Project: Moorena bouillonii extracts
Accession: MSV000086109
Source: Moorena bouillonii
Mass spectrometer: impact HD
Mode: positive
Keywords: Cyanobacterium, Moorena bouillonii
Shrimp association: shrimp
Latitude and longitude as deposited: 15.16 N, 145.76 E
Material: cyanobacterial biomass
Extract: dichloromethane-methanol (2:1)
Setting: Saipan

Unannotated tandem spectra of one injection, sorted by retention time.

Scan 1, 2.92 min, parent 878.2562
Peak	m/z	Abund
1	878.2599	304
2	820.2335	378
3	819.2267	184
4	818.2314	370
5	783.2581	154
6	782.2582	350
7	748.1729	187
8	746.1679	151
9	710.1976	196
10	636.2062	165
11	609.0867	151
12	594.1974	322
13	593.0750	344
14	591.0771	532
15	537.0261	143
16	521.0169	186
17	519.0210	224
18	481.3026	560
19	479.2829	163
20	385.0460	235
21	367.0354	554
22	214.0361	999
23	209.0123	175
24	200.1091	305
25	196.0239	838
26	171.9868	556
27	158.0957	165
28	140.0829	733

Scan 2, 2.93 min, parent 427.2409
Peak	m/z	Abund
1	425.2213	88
2	424.2195	155
3	395.1913	33
4	394.1869	139
5	393.1915	141
6	392.1892	135
7	369.2275	36
8	368.2184	169
9	367.2165	999
10	308.1950	77
11	307.1929	290
12	285.2136	27
13	267.1967	29
14	197.1148	22
15	185.1143	22
16	176.1307	23
17	175.0910	28
18	173.1115	34
19	171.0968	31
20	157.0813	22
21	149.0744	27
22	145.0789	25
23	138.0274	43
24	135.0914	37
25	133.0771	31
26	119.0601	21
27	107.0567	26
28	105.0422	29

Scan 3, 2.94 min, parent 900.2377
Peak	m/z	Abund
1	900.2360	999
2	868.2637	22
3	867.2610	68
4	866.2559	165
5	865.2660	256
6	864.2620	562
7	843.2230	41
8	842.2173	104
9	841.4551	21
10	841.2138	60
11	840.2189	130
12	820.2283	26
13	808.2444	37
14	807.2385	123
15	806.2395	282
16	805.2415	310
17	804.2386	741
18	762.2349	23
19	760.2576	25
20	595.0893	22
21	593.0754	29
22	501.3279	49
23	481.3022	41
24	426.0918	27
25	424.0934	57
26	403.1310	26
27	214.0348	26
28	196.0208	29

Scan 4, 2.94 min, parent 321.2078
Peak	m/z	Abund
1	301.2061	56
2	185.1136	159
3	179.1227	58
4	175.1283	54
5	169.0852	175
6	168.0805	999
7	166.0620	62
8	153.0806	83
9	145.0797	78
10	143.0617	67
11	137.0703	79
12	136.0517	825
13	121.0730	54
14	119.0580	90
15	117.0439	83
16	105.0424	83
17	95.0555	60
18	95.0190	73
19	93.0395	101
20	91.0233	133
21	81.0373	100

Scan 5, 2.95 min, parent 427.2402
Peak	m/z	Abund
1	425.2197	226
2	424.2180	143
3	394.1885	167
4	393.1933	121
5	392.1892	115
6	369.2154	48
7	368.2224	233
8	367.2162	999
9	308.1946	226
10	307.1921	441
11	243.1969	37
12	237.0963	38
13	211.1334	53
14	197.1187	40
15	187.1265	49
16	175.1287	67
17	171.0962	47
18	161.1138	50
19	160.0949	38
20	157.0792	44
21	147.0941	82
22	145.0774	72
23	133.0779	60
24	131.0603	41
25	121.0729	53
26	120.0162	41
27	107.0558	40
28	105.0440	79

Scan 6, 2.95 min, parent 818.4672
Peak	m/z	Abund
1	691.4278	31
2	690.4200	55
3	588.3414	25
4	587.3338	137
5	506.2965	42
6	460.2941	103
7	459.2915	275
8	394.2133	105
9	393.2114	376
10	346.2040	23
11	298.2017	41
12	267.1578	62
13	247.1653	20
14	242.1180	23
15	233.1209	180
16	232.1174	999
17	205.1240	48
18	204.1206	328
19	196.0239	21
20	142.0628	39
21	140.0830	26
22	135.0750	42
23	134.0716	477

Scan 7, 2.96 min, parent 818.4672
Peak	m/z	Abund
1	691.4296	26
2	690.4226	42
3	588.3437	40
4	587.3360	95
5	460.2930	61
6	459.2923	252
7	394.2133	79
8	393.2104	273
9	346.2032	21
10	298.2006	31
11	267.1573	66
12	242.1142	25
13	233.1211	166
14	232.1180	999
15	205.1253	55
16	204.1205	348
17	143.0462	24
18	142.0609	36
19	140.0832	43
20	135.0749	36
21	134.0718	528

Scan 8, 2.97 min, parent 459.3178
Peak	m/z	Abund
1	459.3126	41
2	457.2986	744
3	346.2111	27
4	345.2054	145
5	323.2250	79
6	322.2109	61
7	321.2076	420
8	320.1924	22
9	319.1887	90
10	186.1122	31
11	185.1096	488
12	169.0857	107
13	168.0811	999
14	166.0645	22
15	153.0806	105
16	137.0566	32
17	136.0514	351
18	109.0740	36

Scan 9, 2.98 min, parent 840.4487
Peak	m/z	Abund
1	840.4474	999
2	807.2354	20
3	806.2360	30
4	805.2354	14
5	804.2418	107
6	609.3204	27
7	571.3209	13
8	448.2283	12
9	437.1902	10

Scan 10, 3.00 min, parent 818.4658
Peak	m/z	Abund
1	691.4230	35
2	690.4258	70
3	589.3365	22
4	588.3465	26
5	587.3344	136
6	460.2970	115
7	459.2926	310
8	394.2139	95
9	393.2101	367
10	346.2035	29
11	326.1983	21
12	298.2018	29
13	267.1578	54
14	247.1675	22
15	243.1432	40
16	242.1189	31
17	233.1211	188
18	232.1176	999
19	214.0355	22
20	205.1239	35
21	204.1210	372
22	143.0465	73
23	142.0619	38
24	140.0821	26
25	135.0732	35
26	134.0716	503
27	111.0150	28
28	101.0307	21

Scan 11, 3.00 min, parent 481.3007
Peak	m/z	Abund
1	481.3005	999
2	479.3538	28
3	479.2900	124
4	381.3031	62
5	367.2903	182
6	345.2061	100
7	344.1924	54
8	343.1897	194
9	336.2423	42
10	320.2092	37
11	308.2520	36
12	302.1998	47
13	255.2003	28
14	254.1970	118
15	248.1519	29
16	240.1810	119
17	236.1824	53
18	199.0924	32
19	150.0692	29
20	146.0951	32
21	137.0726	32
22	114.0358	43
23	113.0323	373
24	109.0729	43
25	100.0833	70

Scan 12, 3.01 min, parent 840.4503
Peak	m/z	Abund
1	840.4485	999
2	806.2397	12
3	805.2434	18
4	804.2381	63
5	609.3254	20
6	571.3259	16
7	470.3088	17
8	469.2983	70
9	448.2336	15
10	430.2162	13

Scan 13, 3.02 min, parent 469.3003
Peak	m/z	Abund
1	469.2993	999
2	436.2271	5
3	414.2713	7
4	400.2549	15
5	345.2035	8
6	332.1902	48
7	331.1892	211
8	316.1653	8
9	168.0805	8
10	156.0814	9
11	142.0626	13
12	120.0764	10
13	102.0637	7

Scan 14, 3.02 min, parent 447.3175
Peak	m/z	Abund
1	310.2109	115
2	309.2061	475
3	291.1937	30
4	277.1763	30
5	186.1125	78
6	185.1091	559
7	169.0846	121
8	168.0809	999
9	153.0800	149
10	137.0547	72
11	136.0511	614
12	108.0523	21

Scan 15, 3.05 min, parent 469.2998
Peak	m/z	Abund
1	469.2993	999
2	467.2846	7
3	438.2289	6
4	436.2343	6
5	414.2651	8
6	408.2805	6
7	400.2506	13
8	346.2080	23
9	345.2051	81
10	332.1932	27
11	331.1889	156
12	142.0604	13
13	136.0509	8
14	120.0768	9

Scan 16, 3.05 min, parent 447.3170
Peak	m/z	Abund
1	324.2264	34
2	323.2228	194
3	310.2094	62
4	309.2073	302
5	291.1952	28
6	186.1120	68
7	185.1089	613
8	169.0835	110
9	168.0808	999
10	153.0794	135
11	137.0544	61
12	136.0513	588
13	108.0540	27

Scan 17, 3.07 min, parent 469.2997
Peak	m/z	Abund
1	469.2994	999
2	467.2816	16
3	400.2451	6
4	346.2080	50
5	345.2060	210
6	343.1904	8
7	332.1934	18
8	331.1890	79
9	168.0779	7

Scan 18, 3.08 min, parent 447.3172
Peak	m/z	Abund
1	324.2254	71
2	323.2229	274
3	310.2101	36
4	309.2069	205
5	291.1938	22
6	186.1118	60
7	185.1090	626
8	169.0842	107
9	168.0810	999
10	153.0793	141
11	137.0547	60
12	136.0512	562

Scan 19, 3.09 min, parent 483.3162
Peak	m/z	Abund
1	483.3157	999
2	481.2993	57
3	480.2863	6
4	349.2248	6
5	348.2244	24
6	347.2223	145
7	345.2049	10
8	344.1910	12
9	343.1898	66
10	283.2528	10

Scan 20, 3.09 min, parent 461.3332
Peak	m/z	Abund
1	326.2421	93
2	325.2392	410
3	322.2092	37
4	321.2073	170
5	293.2118	20
6	186.1129	95
7	185.1090	694
8	169.0846	123
9	168.0808	999
10	153.0797	101
11	137.0546	43
12	136.0511	488

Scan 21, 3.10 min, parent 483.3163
Peak	m/z	Abund
1	483.3155	999
2	481.2999	34
3	348.2249	32
4	347.2224	133
5	345.2042	7
6	344.1930	15
7	343.1906	76
8	283.2509	11

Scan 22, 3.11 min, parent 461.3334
Peak	m/z	Abund
1	326.2417	93
2	325.2383	430
3	322.2094	50
4	321.2068	210
5	186.1125	76
6	185.1088	658
7	169.0840	109
8	168.0806	999
9	153.0799	153
10	137.0551	42
11	136.0510	487

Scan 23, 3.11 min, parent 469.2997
Peak	m/z	Abund
1	469.2996	999
2	467.3411	9
3	467.2869	25
4	378.1875	6
5	346.2091	52
6	345.2057	253
7	343.1903	15
8	337.2394	13
9	332.1887	12
10	331.1891	75
11	199.1225	10
12	185.1072	8
13	168.0806	36
14	153.0796	10
15	142.0637	7
16	136.0522	10
17	105.0443	5

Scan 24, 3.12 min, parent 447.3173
Peak	m/z	Abund
1	324.2248	74
2	323.2222	401
3	309.2066	110
4	291.1948	20
5	186.1113	58
6	185.1087	648
7	169.0850	113
8	168.0805	999
9	154.0821	21
10	153.0797	135
11	137.0551	37
12	136.0510	539

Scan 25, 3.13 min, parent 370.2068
Peak	m/z	Abund
1	370.2063	438
2	219.1579	116
3	201.1456	99
4	191.1606	194
5	163.1268	197
6	163.0904	84
7	161.1107	165
8	159.0948	95
9	149.1090	144
10	145.0772	95
11	143.0385	85
12	135.0924	475
13	133.0763	74
14	123.0905	124
15	122.0788	83
16	121.0748	959
17	119.0594	106
18	116.0436	999
19	115.0038	73
20	109.0730	367
21	107.0572	693
22	105.0417	136
23	98.0306	937
24	95.0553	140
25	93.0397	319
26	91.0237	98
27	81.0378	92
28	79.0218	102

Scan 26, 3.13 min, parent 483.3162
Peak	m/z	Abund
1	483.3158	999
2	481.3004	49
3	348.2253	23
4	347.2222	128
5	345.2055	12
6	344.1936	19
7	343.1907	89
8	283.2517	6

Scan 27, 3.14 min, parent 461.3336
Peak	m/z	Abund
1	392.1874	23
2	326.2422	81
3	325.2381	318
4	323.2195	23
5	322.2090	46
6	321.2071	209
7	293.2090	25
8	186.1120	61
9	185.1089	640
10	169.0842	105
11	168.0808	999
12	153.0797	144
13	139.0880	26
14	137.0540	53
15	136.0513	480

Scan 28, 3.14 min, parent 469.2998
Peak	m/z	Abund
1	469.2998	999
2	467.2845	45
3	347.2133	8
4	346.2090	66
5	345.2059	303
6	343.1897	9
7	337.2432	8
8	272.2215	10
9	199.1258	15
10	185.1065	12
11	168.0799	24

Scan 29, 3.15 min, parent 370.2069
Peak	m/z	Abund
1	370.2068	411
2	219.1575	129
3	201.1458	115
4	191.1606	172
5	163.1268	164
6	163.0900	85
7	161.1107	174
8	159.0944	113
9	149.1097	135
10	147.0934	69
11	145.0779	82
12	143.0389	71
13	135.0924	406
14	123.0907	143
15	122.0783	93
16	121.0749	999
17	119.0591	108
18	116.0437	948
19	115.0035	89
20	109.0732	316
21	107.0573	718
22	105.0416	126
23	98.0306	845
24	95.0558	149
25	93.0397	317
26	91.0236	92
27	81.0377	85
28	79.0217	127

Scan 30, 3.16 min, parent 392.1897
Peak	m/z	Abund
1	392.1895	999
2	390.2621	9
3	373.1924	7
4	356.2125	40
5	346.1986	8
6	300.0494	8
7	296.1400	7
8	295.1403	10
9	283.0179	7
10	282.0408	8
11	268.1665	6
12	263.1480	22
13	257.1023	6
14	227.0247	20
15	226.0300	17
16	225.0283	33
17	224.0478	8
18	223.0487	12
19	207.0127	7
20	149.0019	7
21	138.0275	24
22	121.0746	8
23	120.0157	43
24	109.0745	6
25	107.0554	7
26	98.0289	22
27	95.0565	6
28	91.0241	6
